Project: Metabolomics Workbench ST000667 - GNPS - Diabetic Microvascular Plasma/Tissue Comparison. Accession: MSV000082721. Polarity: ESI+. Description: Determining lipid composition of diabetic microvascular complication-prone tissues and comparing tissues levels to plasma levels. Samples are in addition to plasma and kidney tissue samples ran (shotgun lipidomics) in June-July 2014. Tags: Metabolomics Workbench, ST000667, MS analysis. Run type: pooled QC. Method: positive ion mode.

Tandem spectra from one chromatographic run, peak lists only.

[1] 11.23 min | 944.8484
369.3489 1
549.4878 1
575.4985 5
577.5170 9
579.5317 2
603.5321 4
605.5424 1
643.5392 1
643.5842 1
644.5641 1
645.5775 12
646.5550 2
647.5854 3
649.5790 2
671.5895 10
673.6108 2
927.8667 2
944.8485 100

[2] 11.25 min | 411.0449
217.0182 100

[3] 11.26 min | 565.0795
195.0361 29
310.9977 4
329.0093 28
353.0384 5
371.0522 100
565.0798 8

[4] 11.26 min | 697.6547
59.0631 40
398.3914 5
580.5422 12
582.5457 33
591.0385 2
637.1605 6
697.6488 100

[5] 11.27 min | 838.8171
537.5206 24
551.5035 8
565.5500 100
579.5313 6
593.5831 5
761.5037 4
773.5397 4
791.5550 3
821.7910 10
838.8149 41

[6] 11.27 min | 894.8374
59.0625 1
495.4522 1
523.4723 2
551.5086 3
577.3714 1
579.5292 19
593.5445 9
607.5635 41
621.5775 6
635.5934 2
649.6135 4
677.6497 1
829.6691 5
847.6605 4
859.7128 2
877.7324 2
894.8396 100

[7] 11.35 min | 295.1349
116.9689 53
134.9784 7
195.0360 84
237.0830 100
295.1361 4

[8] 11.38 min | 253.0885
59.0641 40
88.9394 3
114.9540 4
116.9689 83
134.9811 6
152.9892 6
195.0361 100
253.0898 12

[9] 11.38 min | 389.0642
116.9687 31
134.9779 6
195.0362 100
263.0182 3
371.0480 18
389.0626 10

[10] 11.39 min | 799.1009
217.0181 54
393.0332 3
411.0447 100
605.0711 32
799.1080 16

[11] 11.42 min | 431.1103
116.9681 18
134.9789 6
195.0360 73
237.0826 100
344.9648 3

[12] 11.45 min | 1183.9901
429.3708 77
445.3660 27
503.4178 3
1183.9883 100
